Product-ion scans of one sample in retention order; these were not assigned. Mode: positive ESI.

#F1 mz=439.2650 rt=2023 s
Peak m/z:
137.0136 149.1420 173.0153 195.8754 204.2486 215.0158 252.1589 264.1040 265.7476 273.8175 275.0839 284.0774 327.1403 328.1442 329.3493 344.1643 353.8979 391.0533 409.6707
Abundance:
2 2 2 2 3 22 3 5 2 27 2 4 100 14 3 2 2 2 2

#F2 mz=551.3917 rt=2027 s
Peak m/z:
204.2442 215.0153 252.1626 264.1028 265.7832 273.8173 284.0772 327.1401 328.1421 439.2646 440.2682 448.2869 547.7831
Abundance:
3 2 3 3 2 18 3 28 3 100 18 4 2

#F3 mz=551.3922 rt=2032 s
Peak m/z:
156.9205 175.0584 204.2497 215.0161 252.1620 273.8178 284.0772 294.7296 327.1401 328.1441 329.3548 363.3115 365.2659 434.3871 439.2652 440.2683 448.2874 463.7331 482.5562 534.7676
Abundance:
2 2 3 3 3 21 4 2 25 4 3 2 2 2 100 24 3 2 2 2

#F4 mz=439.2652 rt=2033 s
Peak m/z:
147.8476 159.1724 175.8525 199.2341 211.1205 215.0157 227.8149 246.8034 252.1582 264.1058 265.9513 273.8177 284.0763 295.8180 302.2509 311.6680 327.1404 328.1434 329.3489 393.2605 421.9778
Abundance:
2 3 3 4 3 21 2 3 4 4 3 29 4 3 3 3 100 11 5 3 3

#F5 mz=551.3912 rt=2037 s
Peak m/z:
149.9051 150.0684 180.2151 204.2490 211.7944 215.0162 252.1671 256.0231 273.8174 274.0415 298.3480 327.1400 328.1427 329.3604 439.2653 440.2689 448.2937 520.9232
Abundance:
2 2 2 3 2 3 3 2 21 3 3 22 3 3 100 23 4 2

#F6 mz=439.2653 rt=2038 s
Peak m/z:
145.9501 151.8826 158.9878 167.1308 170.0642 193.1789 199.2453 204.2468 204.8758 207.8548 207.8611 215.0158 252.1711 265.9840 273.8176 284.0782 327.1403 328.1439 329.3432 355.8582 418.3441
Abundance:
3 3 3 3 3 3 6 5 3 3 3 27 5 6 34 6 100 16 4 3 4

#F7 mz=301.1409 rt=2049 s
Peak m/z:
89.0039 94.0026 171.0052 189.0158 199.2406 204.2502 207.0013 252.1644 264.1043 265.9337 273.8184 284.0779
Abundance:
3 3 22 100 5 6 4 7 6 4 38 6

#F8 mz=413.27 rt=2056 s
Peak m/z:
112.0699 183.7884 199.2356 204.2446 214.2443 229.2087 235.9722 241.0317 245.1834 271.1031 272.0909 272.1319 272.1915 272.2375 272.2908 272.7125 272.7299 272.7470 272.7657 272.9286 273.0516 273.8185 284.0784 301.1409 304.7856 329.3473 374.4631 402.4629
Abundance:
4 4 7 8 4 4 3 4 4 4 6 4 5 4 4 4 6 5 6 4 8 11 7 100 4 7 4 4

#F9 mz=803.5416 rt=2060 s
Peak m/z:
252.1558 264.1041 265.9805 273.8190 284.0790 290.0259 329.3446 334.9069 335.7762 408.8148 413.2664 447.2014 448.2753 454.2921 491.2350 538.1778 539.0678 605.0184 621.4856 624.2267 645.5103 651.9441 684.7314 694.9481 732.3315 745.4792 752.3904 770.3853
Abundance:
5 4 4 29 5 3 4 3 3 3 100 4 6 5 3 3 3 4 5 3 6 4 3 4 3 11 3 3

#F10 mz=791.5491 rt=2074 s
Peak m/z:
214.9373 245.3035 252.1519 252.1670 264.1038 266.0207 273.8174 284.0776 313.7499 398.7605 418.3429 441.3281 448.2971 463.2500 468.0526 505.1291 507.2758 508.2801 509.2855 546.0321 547.2042 552.1968 645.5457 651.8708 734.2488 768.3192 785.1982 791.5453
Abundance:
4 5 4 6 5 5 42 7 4 4 5 4 7 9 4 5 100 19 4 4 4 4 10 4 4 4 4 54

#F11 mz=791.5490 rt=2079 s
Peak m/z:
265.9576 271.8603 271.8768 272.0930 272.2855 272.7391 272.7753 272.8573 273.0508 273.8177 284.0760 329.3521 415.0815 418.3576 448.2894 463.2498 469.1042 481.2622 507.2757 508.2787 536.6542 645.3112 645.4880 649.9021 697.6359 703.4937 712.7296 791.5444
Abundance:
4 3 3 4 4 4 5 4 5 8 5 4 3 3 3 8 3 4 100 20 3 3 6 3 3 5 3 47

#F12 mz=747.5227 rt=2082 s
Peak m/z:
199.2232 204.2438 252.1411 264.1030 267.7885 273.8188 284.0784 300.8685 324.8787 328.0246 329.3275 330.8886 353.1223 369.7035 419.2242 423.3899 448.2505 463.2500 464.2534 472.1159 526.5435 645.4788 651.9505 659.4675 671.5543 716.0296 718.6152 747.5190
Abundance:
4 3 5 5 3 26 6 4 3 3 4 3 3 3 8 3 5 100 21 3 3 7 4 8 3 3 3 42

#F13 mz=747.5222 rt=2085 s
Peak m/z:
199.2381 204.2457 228.8234 238.8499 252.1591 255.7692 264.1036 273.8176 284.0765 314.8165 329.3504 375.1984 390.1085 404.3392 419.2236 441.7338 442.3930 448.2822 460.2368 463.2496 464.2536 617.8148 635.0331 645.5311 651.9354 659.4703 747.5183
Abundance:
3 4 3 2 4 2 4 27 4 3 5 4 3 3 8 3 2 5 2 100 22 2 2 5 4 9 39

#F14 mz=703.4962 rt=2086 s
Peak m/z:
180.0444 193.0489 199.2256 199.2309 204.2445 234.9036 250.3167 253.0822 264.1031 266.0062 273.8174 284.0775 290.2187 310.9324 320.6786 329.3303 329.3390 359.1495 374.9933 375.1969 419.2238 420.2278 448.2699 508.5860 615.4431 645.5119 668.1123 703.4929
Abundance:
3 3 3 3 5 3 3 3 4 3 32 6 3 4 3 3 3 3 3 9 100 17 5 3 8 8 3 44

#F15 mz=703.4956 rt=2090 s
Peak m/z:
204.2446 235.7869 252.1544 264.1066 273.8191 277.7442 284.0770 329.3438 331.1704 334.9107 375.1977 408.2709 419.2237 420.2275 448.2780 450.1652 526.1992 531.3165 531.6739 535.1801 584.4513 615.4430 634.4536 645.5139 670.4890 679.7409 683.3275 703.4931
Abundance:
2 3 5 3 22 2 4 4 3 3 9 3 100 15 4 2 2 2 2 3 3 7 3 5 2 3 2 39

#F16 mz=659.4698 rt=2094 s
Peak m/z:
177.8162 199.2413 204.2444 226.1936 256.9709 264.1028 273.8174 284.0776 316.0309 329.3568 334.9287 369.8683 375.1976 376.2007 384.8838 435.0294 448.2931 544.5219 571.4164 588.3106 594.4539 638.7965 645.5425 659.4669
Abundance:
2 4 4 2 3 5 28 5 3 3 2 3 100 14 3 2 4 3 7 3 3 3 7 17

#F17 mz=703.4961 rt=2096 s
Peak m/z:
180.0605 199.2357 204.2468 212.9098 243.9502 249.7904 252.1585 273.8173 284.0773 286.9199 329.3495 363.8768 399.9528 419.2234 420.2262 425.2802 426.6735 448.2815 498.7174 509.4911 546.8143 550.2625 573.0481 645.5260 699.0386 703.4934
Abundance:
5 9 9 5 5 6 10 59 12 6 9 5 6 100 22 6 6 11 7 7 6 6 6 14 6 48

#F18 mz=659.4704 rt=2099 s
Peak m/z:
204.2469 209.7608 209.9102 252.1495 264.1026 265.9499 267.2841 273.8176 284.0781 315.2701 329.3394 331.1709 340.0550 349.1830 375.1979 376.2002 385.3463 418.3859 448.2666 534.1256 571.4172 592.1694 623.0311 645.5068 659.4682
Abundance:
5 3 3 4 3 3 3 28 5 3 5 4 3 4 100 7 2 4 3 3 6 3 3 8 20

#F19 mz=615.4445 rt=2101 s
Peak m/z:
156.8044 165.1972 203.9842 212.1869 247.2900 252.1465 264.1034 265.8537 265.8609 265.9147 273.8176 284.0765 305.1555 306.0508 329.3300 329.3591 331.1718 332.1758 418.3465 432.7218 448.2965 472.2777 543.5588 547.7628 558.5269 576.3074 588.4199 615.4428
Abundance:
4 3 4 4 3 4 6 3 4 4 37 8 6 4 4 6 100 10 5 4 7 4 3 5 4 5 5 15

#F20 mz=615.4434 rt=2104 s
Peak m/z:
204.2465 247.9338 249.8589 252.1664 264.1031 265.8567 265.9082 273.8175 284.0783 287.1459 311.8680 329.3574 331.1716 332.1747 334.9019 399.1715 409.2748 418.3352 448.2899 472.2735 495.0409 516.9872 527.3925 539.9641 571.4177 572.8730 615.4424
Abundance:
5 4 4 7 5 4 3 39 7 6 4 6 100 11 4 5 4 6 6 4 4 4 5 4 5 3 14

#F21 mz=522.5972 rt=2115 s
Peak m/z:
199.2395 204.2438 219.9214 252.1058 259.1266 265.8585 268.2995 270.3145 271.3175 273.8171 283.8620 284.0796 298.3456 299.3488 312.8352 329.3540 365.2634 377.2661 418.3230 436.1628 448.2878 456.8176 463.3008 466.7742 470.8650 503.8179 505.4088 514.7600
Abundance:
4 6 3 3 3 4 4 73 10 32 3 5 100 16 3 4 4 4 4 3 5 3 10 4 4 3 15 4

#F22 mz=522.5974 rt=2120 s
Peak m/z:
155.9870 199.2413 204.2469 207.1184 229.1112 252.1668 264.1049 265.9568 270.3149 271.3183 273.8175 284.0786 298.3459 299.3497 329.3583 342.0055 372.6676 406.2276 442.8101 448.2954 463.3011 487.6772
Abundance:
5 9 9 5 5 7 11 7 80 14 53 10 100 17 10 5 5 5 5 8 19 5

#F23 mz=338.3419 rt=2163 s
Peak m/z:
90.0622 121.1012 149.1326 151.1979 161.0503 163.1477 177.1616 184.1682 191.1790 198.1844 204.2448 205.1943 212.1999 226.2155 240.2307 254.2473 265.8950 268.2626 273.8172 282.2776 284.0773 303.3035 304.3066 321.3138 322.3167
Abundance:
3 2 3 2 2 5 3 3 3 3 2 3 4 5 5 4 3 8 21 4 4 62 7 100 13

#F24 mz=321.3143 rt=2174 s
Peak m/z:
88.9808 112.0594 124.0050 144.1305 172.9757 190.1859 191.0338 199.2159 204.2520 225.1044 252.1339 262.0717 264.1022 265.8825 265.9402 273.8175 284.0771 303.3035
Abundance:
5 6 4 6 5 5 6 6 8 5 6 6 6 6 6 51 7 100

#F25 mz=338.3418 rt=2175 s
Peak m/z:
113.0502 139.1293 149.1324 151.1486 163.1490 177.1632 181.1595 184.1694 191.1791 198.1846 212.2002 226.2154 233.2264 240.2316 252.1419 254.2473 264.1032 266.0750 268.2628 273.8175 282.2790 284.0772 303.3036 304.3073 319.1307 321.3141 322.3177 329.3171
Abundance:
3 2 5 2 3 4 2 4 3 4 4 6 3 7 3 5 4 2 5 22 4 4 71 22 2 100 35 3

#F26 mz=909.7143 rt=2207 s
Peak m/z:
252.1484 262.2838 266.2337 273.8178 278.8516 284.0792 329.3307 333.2027 402.4718 424.2673 441.3708 448.2619 467.4963 471.2999 583.8671 599.5000 627.4582 628.4610 635.4543 645.4951 651.9460 653.4731 654.4783 668.4263 817.3270 841.7900 853.2648 858.1426
Abundance:
6 5 7 51 5 11 7 22 6 6 5 8 6 5 6 9 100 28 5 9 7 41 7 6 9 7 6 5

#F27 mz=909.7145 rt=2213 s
Peak m/z:
252.1546 264.1020 273.8171 284.0772 290.7984 293.7269 294.7519 329.3479 333.2021 354.8898 396.9197 425.8667 448.2783 547.7553 556.5941 588.5754 594.3215 627.4568 628.4590 630.8076 645.5172 653.4722 654.4797 656.5247 806.0409 821.0175 841.8256 884.8157
Abundance:
7 8 62 11 7 5 6 7 18 6 6 5 7 7 6 6 7 100 35 5 13 45 15 6 6 6 8 6

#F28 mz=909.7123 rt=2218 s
Peak m/z:
252.1553 264.1035 273.8179 284.0782 329.3476 331.8458 333.2029 343.8937 380.0806 427.7336 438.3450 448.2770 501.9399 508.1804 547.8320 554.7943 557.6354 627.4581 628.4612 645.5205 651.9236 653.4726 654.4733 754.8724 796.5578 889.6378 895.5717
Abundance:
9 9 63 10 7 5 19 6 6 6 7 8 6 5 6 6 8 100 32 18 9 42 13 6 7 6 8

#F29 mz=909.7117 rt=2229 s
Peak m/z:
252.1595 264.1024 273.8175 284.0781 288.1539 296.7455 304.3190 329.3498 333.2018 448.2829 483.3522 529.9514 594.6794 615.6460 627.4568 628.4575 636.1600 645.5217 645.5961 651.8914 653.4732 654.4743 700.8290 754.5338 791.4460 806.0237 841.8483 875.5334
Abundance:
6 9 61 9 5 5 6 9 16 10 6 7 6 6 100 33 7 10 6 8 36 15 6 5 5 7 8 6

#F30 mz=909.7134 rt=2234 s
Peak m/z:
242.7847 252.1660 264.1030 266.0331 273.8175 284.0767 325.1537 333.2018 358.8165 405.3374 418.3664 448.2994 504.9946 512.0266 537.3710 572.0211 588.0763 593.7244 627.4575 627.5337 628.4594 645.5490 653.4732 654.4762 717.5115 754.1776 800.4259 815.0562
Abundance:
6 8 8 7 57 10 6 25 6 7 8 8 6 6 6 7 6 6 100 8 24 17 37 14 7 5 6 6

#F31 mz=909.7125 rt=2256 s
Peak m/z:
264.1041 273.8176 275.7133 284.0776 329.3219 329.6602 333.2024 402.4698 448.2477 464.4329 524.6819 591.6349 627.4568 628.4592 645.4719 651.9177 653.4700 654.4808 788.8151 822.4540 867.0393 891.8788
Abundance:
12 60 7 9 10 6 20 8 11 5 8 7 100 26 14 8 34 10 7 6 6 7

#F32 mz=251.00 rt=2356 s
Peak m/z:
66.8848 98.9844 165.8281 174.9922 199.2391 204.2418 206.1792 216.0185
Abundance:
2 74 2 100 3 3 2 3

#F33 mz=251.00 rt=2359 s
Peak m/z:
66.8799 98.9843 116.9956 128.8571 146.8734 150.9887 172.9471 174.9922 199.2375 204.2448 216.0185 218.8861
Abundance:
2 69 3 2 3 2 2 100 3 3 2 2

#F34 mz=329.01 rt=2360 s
Peak m/z:
98.9843 174.9921 176.9891 251.0000 252.0030 252.9969 272.0278 273.0501 273.8173
Abundance:
15 31 17 51 6 100 2 2 3

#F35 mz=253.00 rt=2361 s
Peak m/z:
60.9675 89.9274 97.9157 98.9843 118.1268 160.8707 172.8727 174.9921 175.9956 176.9893 186.8181 199.2400 201.0098 204.2463 220.1152 229.1661 230.9262 249.1101
Abundance:
3 4 3 100 3 3 3 58 4 56 3 6 3 5 3 3 3 3

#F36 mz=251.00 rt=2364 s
Peak m/z:
97.1356 98.9843 120.1386 153.9965 174.9922 199.2311 206.0448 206.2224 209.2592 231.2423
Abundance:
2 68 2 2 100 3 2 2 2 2

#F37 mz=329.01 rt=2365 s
Peak m/z:
98.9842 174.9921 176.9891 251.0000 252.0036 252.9969 273.8180
Abundance:
13 34 15 52 6 100 10

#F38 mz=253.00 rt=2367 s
Peak m/z:
55.9826 78.0770 95.0648 98.9842 151.9433 174.9921 175.9949 176.9890 179.7846 188.0529 188.1347 191.0632 199.2319 204.2485 207.0101 209.1284 210.8195 237.1167
Abundance:
3 3 4 100 4 58 8 60 4 3 3 4 4 7 3 4 4 4

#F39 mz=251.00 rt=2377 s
Peak m/z:
98.9405 98.9598 98.9843 99.0273 132.0351 134.1756 142.1797 168.9348 174.9922 187.8114 191.8230 193.0030 199.2442 203.9942 204.2444 211.0076 219.9932 230.2189 231.8126 242.2344
Abundance:
3 3 75 2 2 2 2 2 100 2 3 3 2 2 5 2 2 2 2 2

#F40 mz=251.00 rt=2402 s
Peak m/z:
68.0903 74.0164 93.9897 98.9843 101.0493 160.8963 174.9922 193.0023 204.2470 207.8443 234.0500
Abundance:
2 2 2 76 2 2 100 4 3 2 2

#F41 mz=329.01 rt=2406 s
Peak m/z:
98.9842 174.9921 176.9891 251.0000 252.0032 252.9970 273.0507 273.8172 284.0786
Abundance:
12 34 16 53 6 100 2 3 2

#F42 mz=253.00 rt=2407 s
Peak m/z:
98.9842 104.8877 155.0985 157.9978 165.1769 174.9921 176.9891 199.2452 204.2452 216.7950
Abundance:
100 5 4 3 4 65 66 5 6 4

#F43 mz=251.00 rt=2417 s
Peak m/z:
80.0912 98.9842 105.0507 119.0384 143.0073 149.1355 174.9920 199.2497 204.2459 219.1495 242.1653
Abundance:
2 70 2 2 2 2 100 3 3 2 2

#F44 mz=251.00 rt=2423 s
Peak m/z:
98.9843 142.8643 151.9047 165.8278 170.9777 174.9921 188.8481 204.2465 208.2363
Abundance:
78 3 2 2 2 100 2 3 2

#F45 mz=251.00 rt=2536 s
Peak m/z:
74.8780 98.9843 115.9776 174.9922 179.2017 193.0027 199.2504 204.2427
Abundance:
2 74 2 100 2 3 3 3

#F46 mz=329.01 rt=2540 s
Peak m/z:
98.9844 174.9922 176.9892 251.0002 252.0032 252.9972 273.8183
Abundance:
13 32 16 55 6 100 9

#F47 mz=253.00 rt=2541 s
Peak m/z:
64.9500 72.9617 98.9843 135.8557 136.0122 137.0953 146.9358 160.8046 165.8589 174.9921 175.9953 176.9891 187.9937 199.2389 204.2413 247.2798
Abundance:
3 3 100 3 3 4 3 3 3 64 4 55 3 6 7 3

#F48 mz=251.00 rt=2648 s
Peak m/z:
61.0085 63.0364 68.9451 98.9843 109.1328 113.9292 143.8894 174.9921 193.0034 199.2280 204.2451
Abundance:
2 2 2 69 2 2 2 100 4 2 3

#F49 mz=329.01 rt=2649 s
Peak m/z:
98.9842 174.9921 176.9890 251.0000 252.0034 252.9969 273.8182
Abundance:
13 33 15 53 5 100 9

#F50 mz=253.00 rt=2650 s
Peak m/z:
62.9796 68.9863 77.9450 88.9359 98.9842 115.1132 116.9076 121.9693 125.0144 138.9580 142.8196 174.9921 175.9955 176.9891 178.1104 204.2457 238.8521 251.0185
Abundance:
4 3 3 3 100 3 4 3 4 4 3 66 5 72 4 6 4 3

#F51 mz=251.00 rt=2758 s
Peak m/z:
98.9843 162.8969 174.9922 193.0026 199.2282 199.2365 204.2450 216.0188
Abundance:
76 2 100 3 3 2 3 3

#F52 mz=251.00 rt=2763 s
Peak m/z:
73.0593 74.0996 98.9843 150.9222 174.9922 199.2329 204.2473 236.1117
Abundance:
2 2 76 2 100 3 3 2

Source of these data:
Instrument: LTQ Orbitrap
Study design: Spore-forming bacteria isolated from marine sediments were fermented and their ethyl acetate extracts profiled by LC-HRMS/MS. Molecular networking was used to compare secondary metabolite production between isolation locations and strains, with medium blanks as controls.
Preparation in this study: Strains fermented 1 week in ISP-2 with sea salt and HP-20 resin at 25 C; cells and resin extracted twice with ethyl acetate; LTQ Orbitrap, positive mode, processed in MZmine.
Medium: ISP-2 broth with sea salt
Method: LTQ Orbitrap positive mode
Run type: medium control
Study: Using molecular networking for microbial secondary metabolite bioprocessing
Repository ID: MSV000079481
